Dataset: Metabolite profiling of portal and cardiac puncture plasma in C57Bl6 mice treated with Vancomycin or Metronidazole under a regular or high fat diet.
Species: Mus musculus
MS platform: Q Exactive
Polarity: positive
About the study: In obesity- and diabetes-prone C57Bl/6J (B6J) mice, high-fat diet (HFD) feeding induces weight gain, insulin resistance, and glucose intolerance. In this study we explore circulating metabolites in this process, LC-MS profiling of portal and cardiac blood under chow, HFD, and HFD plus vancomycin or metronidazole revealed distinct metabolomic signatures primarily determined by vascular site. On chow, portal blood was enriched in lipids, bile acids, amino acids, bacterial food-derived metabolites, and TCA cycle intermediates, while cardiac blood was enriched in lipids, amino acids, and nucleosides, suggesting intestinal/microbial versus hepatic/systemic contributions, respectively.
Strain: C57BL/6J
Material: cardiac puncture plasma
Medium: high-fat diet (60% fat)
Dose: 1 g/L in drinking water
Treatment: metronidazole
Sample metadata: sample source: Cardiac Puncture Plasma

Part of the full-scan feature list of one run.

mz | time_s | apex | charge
258.190 | 385 | 1.8e5 | -
262.117 | 385 | 1.8e5 | -
648.374 | 385 | 1.7e5 | -
316.209 | 386 | 1.7e5 | -
272.231 | 386 | 2.5e5 | -
122.096 | 386 | 3.6e5 | -
512.464 | 386 | 2.2e5 | 1
468.305 | 386 | 1.9e5 | -
205.096 | 387 | 3.9e5 | -
244.225 | 387 | 3.4e5 | -
264.050 | 387 | 6.4e5 | 1
500.272 | 387 | 3.6e5 | -
277.174 | 387 | 3.9e5 | -
75.099 | 387 | 3.1e5 | -
148.003 | 388 | 2.2e5 | -
285.288 | 388 | 1.9e5 | -
443.295 | 388 | 1.5e6 | 1
315.135 | 388 | 9.2e5 | -
476.272 | 388 | 8.7e5 | 1
441.279 | 388 | 5.0e5 | 1
385.376 | 388 | 3.8e5 | 1
220.135 | 388 | 5.2e5 | -
762.459 | 388 | 4.6e5 | 1
135.101 | 388 | 2.4e5 | -
121.083 | 388 | 1.7e5 | -
639.331 | 389 | 7.5e5 | 1
617.349 | 389 | 5.3e5 | 1
77.293 | 389 | 3.0e5 | -
120.080 | 389 | 1.4e6 | -
158.026 | 389 | 8.9e5 | -
353.142 | 389 | 9.3e5 | 1
661.312 | 390 | 2.7e5 | -
116.106 | 390 | 2.1e5 | -
90.275 | 390 | 2.0e5 | -
86.096 | 390 | 1.9e5 | -
102.127 | 390 | 1.2e6 | -
156.137 | 390 | 3.8e5 | -
428.327 | 390 | 1.9e5 | -
104.061 | 390 | 1.8e5 | -
409.288 | 390 | 1.9e6 | 1
373.123 | 390 | 8.0e5 | 1
264.194 | 390 | 2.8e5 | -
128.106 | 391 | 4.4e5 | -
100.111 | 391 | 6.9e5 | -
106.823 | 391 | 3.5e5 | -
449.281 | 391 | 2.0e6 | 1
272.206 | 391 | 8.4e5 | -
214.154 | 391 | 6.4e5 | 2
156.101 | 391 | 4.8e5 | -
146.153 | 391 | 3.8e5 | -
87.055 | 391 | 1.8e5 | -
101.070 | 392 | 8.5e5 | -
173.077 | 392 | 3.6e5 | -
427.261 | 392 | 2.4e5 | -
139.122 | 392 | 2.2e5 | -
123.091 | 392 | 2.1e5 | -
240.179 | 392 | 1.7e5 | -
365.114 | 392 | 1.7e5 | -
394.182 | 392 | 7.3e5 | -
124.086 | 392 | 4.9e5 | -
396.179 | 392 | 2.6e5 | -
675.432 | 392 | 1.8e5 | -
399.305 | 392 | 8.9e5 | 1
143.153 | 392 | 1.7e5 | -
102.127 | 393 | 1.3e6 | -
90.976 | 393 | 4.3e5 | -
136.047 | 393 | 2.5e6 | -
200.073 | 393 | 4.5e5 | 1
217.103 | 393 | 1.6e5 | -
158.153 | 393 | 3.2e5 | -
201.068 | 394 | 3.1e5 | -
249.105 | 394 | 1.2e6 | 1
289.045 | 394 | 6.4e5 | 1
86.071 | 394 | 3.9e5 | -
467.292 | 394 | 1.7e5 | -
160.132 | 394 | 5.5e5 | 1
456.402 | 394 | 2.1e5 | 1
520.330 | 395 | 9.8e5 | 1
245.184 | 395 | 1.8e5 | -
790.566 | 395 | 2.0e6 | 1
115.062 | 395 | 7.5e5 | -
467.240 | 395 | 2.4e5 | -
291.043 | 395 | 2.3e5 | -
354.182 | 395 | 2.0e6 | 1
790.603 | 395 | 8.1e5 | 1
489.222 | 395 | 4.5e5 | 1
376.164 | 395 | 3.0e5 | 1
454.386 | 395 | 2.8e5 | 1
204.040 | 395 | 2.2e5 | -
411.305 | 395 | 1.6e5 | 1
604.350 | 396 | 9.1e5 | 1
280.073 | 396 | 5.3e5 | -
350.180 | 396 | 1.9e5 | -
372.161 | 396 | 1.7e5 | 1
766.567 | 396 | 2.3e6 | 1
766.602 | 396 | 2.9e5 | 1
286.128 | 396 | 2.4e5 | -
259.103 | 396 | 2.0e5 | 1
340.282 | 396 | 1.8e5 | 2
415.300 | 396 | 4.3e5 | 1
89.616 | 397 | 2.2e5 | -
87.060 | 397 | 2.5e5 | -
86.948 | 398 | 8.8e5 | -
427.386 | 398 | 2.3e5 | 1
448.339 | 398 | 2.1e5 | 1
89.615 | 398 | 1.7e5 | -
794.598 | 398 | 2.6e6 | 1
86.949 | 398 | 1.7e6 | -
796.576 | 398 | 2.4e6 | 1
146.092 | 399 | 3.5e5 | -
796.612 | 399 | 1.0e6 | 1
792.582 | 399 | 1.5e6 | 1
159.091 | 399 | 5.4e5 | -
792.545 | 399 | 4.1e5 | 1
146.059 | 399 | 2.1e5 | -
227.077 | 399 | 1.9e5 | -
87.060 | 400 | 2.4e6 | -
195.639 | 400 | 4.8e5 | -
87.172 | 400 | 4.5e5 | -
428.371 | 400 | 1.1e6 | 1
195.890 | 400 | 1.8e5 | -
778.531 | 400 | 3.9e5 | 1
87.508 | 401 | 1.6e6 | -
798.589 | 401 | 5.3e5 | 1
196.142 | 401 | 1.7e5 | -
742.570 | 401 | 6.1e5 | 1
768.547 | 401 | 5.7e5 | 1
301.119 | 401 | 3.8e5 | -
87.174 | 401 | 1.6e6 | -
770.594 | 401 | 5.7e5 | -
87.619 | 401 | 5.0e5 | -
362.295 | 401 | 2.5e5 | -
87.172 | 402 | 8.6e5 | -
87.508 | 402 | 2.8e6 | -
84.282 | 402 | 1.3e6 | -
196.646 | 402 | 6.0e5 | -
87.619 | 402 | 4.9e5 | -
754.531 | 402 | 4.7e5 | 1
771.600 | 402 | 3.4e5 | -
196.897 | 402 | 2.3e5 | -
84.393 | 402 | 7.5e5 | -
770.561 | 402 | 7.0e5 | 1
87.622 | 402 | 5.2e5 | -
117.065 | 402 | 4.1e5 | -
87.733 | 402 | 2.1e5 | -
399.355 | 403 | 2.6e5 | -
209.091 | 403 | 3.0e5 | -
193.095 | 403 | 1.7e5 | -
775.596 | 403 | 3.8e5 | 1
84.506 | 404 | 1.6e6 | -
424.339 | 404 | 9.4e5 | 1
774.590 | 404 | 1.1e6 | -
773.616 | 404 | 3.5e5 | -
270.216 | 404 | 3.2e5 | -
84.507 | 405 | 2.4e6 | -
184.072 | 405 | 1.5e6 | -
189.639 | 405 | 8.2e5 | -
84.059 | 405 | 2.9e5 | -
84.730 | 405 | 1.9e5 | -
84.058 | 405 | 1.9e5 | -
87.622 | 405 | 1.7e5 | -
84.617 | 405 | 5.0e5 | -
775.632 | 405 | 2.1e5 | -
160.137 | 405 | 1.9e5 | -
84.619 | 406 | 1.1e6 | -
189.889 | 406 | 3.1e5 | -
746.562 | 406 | 1.3e6 | 1
425.284 | 406 | 1.7e5 | -
74.096 | 406 | 2.7e6 | -
770.054 | 406 | 2.4e5 | 1
190.142 | 406 | 1.7e5 | -
730.532 | 407 | 2.5e6 | 1
744.584 | 407 | 2.0e6 | 1
744.548 | 407 | 1.9e6 | 1
422.324 | 407 | 1.8e5 | -
769.552 | 407 | 3.2e5 | -
781.045 | 407 | 3.1e5 | 1
81.393 | 407 | 2.3e5 | -
774.628 | 407 | 2.9e5 | -
84.731 | 407 | 1.7e5 | -
398.324 | 407 | 8.9e5 | 1
81.616 | 407 | 8.4e5 | -
718.568 | 407 | 6.0e5 | 1
748.575 | 407 | 5.3e5 | 1
81.728 | 407 | 3.6e5 | -
774.557 | 407 | 3.4e5 | 1
81.727 | 407 | 2.2e5 | -
564.355 | 408 | 7.1e5 | -
81.615 | 408 | 4.9e5 | -
755.533 | 408 | 2.0e5 | -
768.543 | 408 | 1.9e5 | 2
716.552 | 408 | 1.7e5 | -
84.283 | 408 | 2.7e6 | -
206.091 | 408 | 1.0e6 | -
234.097 | 408 | 9.8e5 | -
232.081 | 408 | 6.3e5 | 1
228.073 | 408 | 5.0e5 | -
427.300 | 408 | 3.3e5 | 1
175.049 | 408 | 2.0e5 | -
102.127 | 408 | 1.6e6 | -
174.135 | 408 | 1.4e6 | -
720.547 | 408 | 6.3e5 | 1
88.075 | 408 | 4.0e5 | -
254.063 | 408 | 3.4e5 | 1
114.066 | 408 | 2.8e5 | -
348.101 | 408 | 2.2e5 | -
708.539 | 408 | 2.1e5 | -
226.057 | 408 | 2.1e5 | -
246.077 | 408 | 2.0e5 | -
653.330 | 409 | 2.2e5 | -
565.358 | 409 | 2.1e5 | -
704.516 | 409 | 1.7e5 | 1
204.037 | 409 | 1.6e5 | -
720.583 | 409 | 1.5e6 | 1
648.375 | 409 | 1.4e6 | 1
706.532 | 409 | 1.5e6 | 1
128.130 | 409 | 1.3e6 | -
301.283 | 409 | 6.2e5 | -
406.188 | 409 | 1.9e5 | -
193.096 | 410 | 1.7e6 | 1
213.062 | 410 | 8.7e5 | -
347.139 | 410 | 7.7e5 | 1
396.308 | 410 | 4.0e5 | 1
371.324 | 410 | 3.8e5 | 1
393.306 | 410 | 2.7e5 | 1
176.070 | 410 | 5.7e5 | 1
272.206 | 410 | 4.6e5 | 1
118.064 | 410 | 2.3e5 | -
252.180 | 410 | 1.9e5 | -
394.292 | 410 | 1.9e5 | -
191.080 | 410 | 1.5e6 | 1
144.981 | 410 | 1.0e6 | 1
369.121 | 410 | 3.1e5 | -
167.083 | 410 | 2.5e5 | -
102.127 | 411 | 1.9e6 | -
221.091 | 411 | 5.7e5 | 1
131.048 | 411 | 4.1e5 | -
103.054 | 411 | 1.6e5 | -
190.085 | 411 | 2.0e5 | -
243.072 | 411 | 1.8e5 | -
175.133 | 411 | 1.7e5 | -
210.049 | 412 | 1.8e6 | 1
149.059 | 412 | 5.3e5 | 1
776.572 | 412 | 2.9e5 | 1
172.123 | 412 | 1.9e5 | -
157.109 | 412 | 1.8e5 | -
352.068 | 412 | 1.6e5 | -
188.067 | 412 | 2.0e5 | -
218.099 | 412 | 1.1e6 | 1
127.124 | 412 | 9.8e5 | -
370.292 | 412 | 9.5e5 | 1
88.112 | 413 | 4.8e5 | -
372.308 | 413 | 9.9e5 | 1
116.143 | 413 | 2.2e5 | -
204.039 | 413 | 1.7e5 | -
130.158 | 413 | 4.5e5 | -
151.096 | 413 | 3.6e5 | -
347.147 | 414 | 2.2e6 | 1
130.097 | 414 | 6.3e5 | 1
369.129 | 414 | 6.2e5 | 1
80.024 | 414 | 2.1e5 | -
101.070 | 414 | 8.9e5 | -
75.099 | 414 | 6.0e5 | 1
87.055 | 414 | 1.7e5 | -
102.127 | 415 | 2.6e6 | -
172.151 | 415 | 1.0e6 | -
173.200 | 415 | 2.1e5 | 1
128.081 | 415 | 1.2e6 | 1
101.070 | 415 | 9.6e5 | 1
173.077 | 415 | 4.4e5 | -
124.086 | 415 | 3.5e5 | 1
83.060 | 415 | 3.4e5 | -
102.127 | 416 | 2.7e6 | -
146.164 | 416 | 5.0e5 | 1
286.221 | 416 | 4.6e5 | -
72.080 | 416 | 3.6e5 | -
123.091 | 416 | 2.8e5 | -
132.101 | 416 | 2.6e5 | -
100.111 | 416 | 1.7e5 | -
368.276 | 416 | 3.0e5 | 1
72.080 | 416 | 1.1e6 | -
158.153 | 416 | 6.2e5 | 1
198.184 | 416 | 4.1e5 | -
240.179 | 416 | 2.1e5 | -
126.054 | 416 | 2.2e5 | -
347.296 | 417 | 4.2e5 | -
239.147 | 417 | 2.2e5 | -
155.010 | 417 | 4.7e5 | -
276.124 | 417 | 1.8e5 | -
74.060 | 417 | 2.6e5 | -
137.078 | 417 | 1.7e5 | -
274.095 | 418 | 3.3e5 | -
103.130 | 418 | 2.2e5 | -
396.184 | 418 | 2.7e5 | -
294.030 | 418 | 2.3e5 | -
344.296 | 418 | 1.8e5 | -
226.043 | 418 | 1.5e6 | -
123.043 | 418 | 3.2e5 | -
151.130 | 418 | 2.4e5 | -
261.129 | 418 | 2.0e5 | -
160.137 | 418 | 1.9e5 | -
399.242 | 418 | 1.6e5 | -
102.127 | 418 | 2.1e6 | -
136.075 | 418 | 1.8e6 | -
613.335 | 418 | 3.6e5 | -
147.043 | 418 | 1.7e5 | -
194.127 | 419 | 7.8e5 | -
365.276 | 419 | 7.5e5 | -
100.075 | 419 | 2.6e5 | -
221.091 | 419 | 2.2e5 | -
362.017 | 419 | 2.0e5 | -
150.127 | 419 | 1.9e6 | -
608.381 | 419 | 5.4e5 | -
154.122 | 419 | 5.0e5 | -
640.555 | 419 | 1.9e5 | -
209.104 | 420 | 3.4e5 | -
346.704 | 420 | 2.7e5 | -
229.201 | 420 | 2.6e5 | -
103.130 | 420 | 2.3e5 | -
391.281 | 420 | 2.2e5 | -
305.155 | 420 | 1.7e5 | -
234.156 | 420 | 1.3e6 | 1
692.400 | 420 | 1.0e6 | 1
697.355 | 420 | 7.9e5 | 1
90.976 | 420 | 5.4e5 | -
203.222 | 420 | 1.9e5 | -
355.217 | 420 | 5.7e5 | 2
347.205 | 420 | 1.8e5 | -
185.164 | 421 | 8.6e5 | 1
344.277 | 421 | 3.0e5 | -
80.024 | 421 | 1.9e5 | -
195.122 | 421 | 5.9e5 | -
132.101 | 422 | 1.9e6 | -
226.950 | 422 | 5.9e5 | -
130.108 | 422 | 2.5e5 | -
109.075 | 422 | 2.1e5 | -
116.081 | 422 | 6.7e5 | 1
217.103 | 422 | 3.3e5 | -
87.055 | 422 | 2.0e5 | -
173.077 | 422 | 4.5e5 | 1
143.153 | 422 | 3.9e5 | 1
139.122 | 422 | 2.5e5 | -
135.101 | 422 | 2.4e5 | -
173.200 | 422 | 2.3e5 | -
130.085 | 423 | 8.3e5 | 1
145.169 | 423 | 2.3e5 | -
100.111 | 423 | 1.8e5 | -
171.184 | 423 | 4.3e5 | -
90.091 | 423 | 3.9e5 | 1
86.096 | 423 | 2.4e6 | -
116.081 | 423 | 9.3e5 | 1
140.999 | 423 | 2.8e5 | -
160.107 | 424 | 7.8e5 | 1
146.979 | 424 | 3.7e5 | 1
342.261 | 424 | 2.0e5 | 1
192.158 | 424 | 7.9e5 | 1
130.086 | 425 | 1.2e6 | -
780.544 | 425 | 2.1e5 | 1
244.051 | 425 | 2.0e5 | -
329.140 | 425 | 4.3e5 | 1
482.216 | 425 | 2.5e5 | 1
312.038 | 426 | 3.2e5 | -
237.085 | 426 | 3.2e5 | 1
173.127 | 426 | 2.0e5 | -
397.127 | 426 | 2.0e5 | 1
118.097 | 427 | 2.5e5 | -
442.350 | 427 | 1.7e5 | 1
116.143 | 427 | 2.1e5 | -
102.127 | 428 | 2.6e6 | -
797.646 | 428 | 2.1e5 | -
133.031 | 429 | 1.2e6 | -
87.292 | 429 | 1.8e5 | -
189.086 | 429 | 3.3e5 | 1
783.630 | 429 | 9.1e5 | 1
652.406 | 429 | 4.1e5 | 1
148.042 | 430 | 1.2e6 | -
75.099 | 430 | 1.1e6 | -
799.661 | 430 | 1.1e6 | -
130.086 | 430 | 1.8e6 | 1
736.426 | 430 | 7.4e5 | 1
87.292 | 430 | 2.3e5 | -
133.031 | 430 | 2.7e6 | -
377.230 | 430 | 1.3e6 | 1
240.179 | 430 | 1.7e5 | -
104.052 | 430 | 8.8e5 | -
86.096 | 431 | 1.9e6 | -
368.717 | 431 | 3.0e5 | 1
771.630 | 431 | 4.0e5 | 1
194.021 | 431 | 8.6e5 | 1
377.732 | 431 | 4.4e5 | -
757.614 | 431 | 1.8e6 | 1
166.052 | 431 | 4.9e5 | -
316.246 | 431 | 4.4e5 | 1
302.194 | 431 | 3.2e5 | 1
779.596 | 431 | 2.4e5 | 1
158.099 | 431 | 2.1e5 | -
273.088 | 432 | 4.9e5 | -
344.226 | 432 | 2.1e5 | -
87.516 | 433 | 2.1e5 | -
773.645 | 433 | 1.4e6 | 1
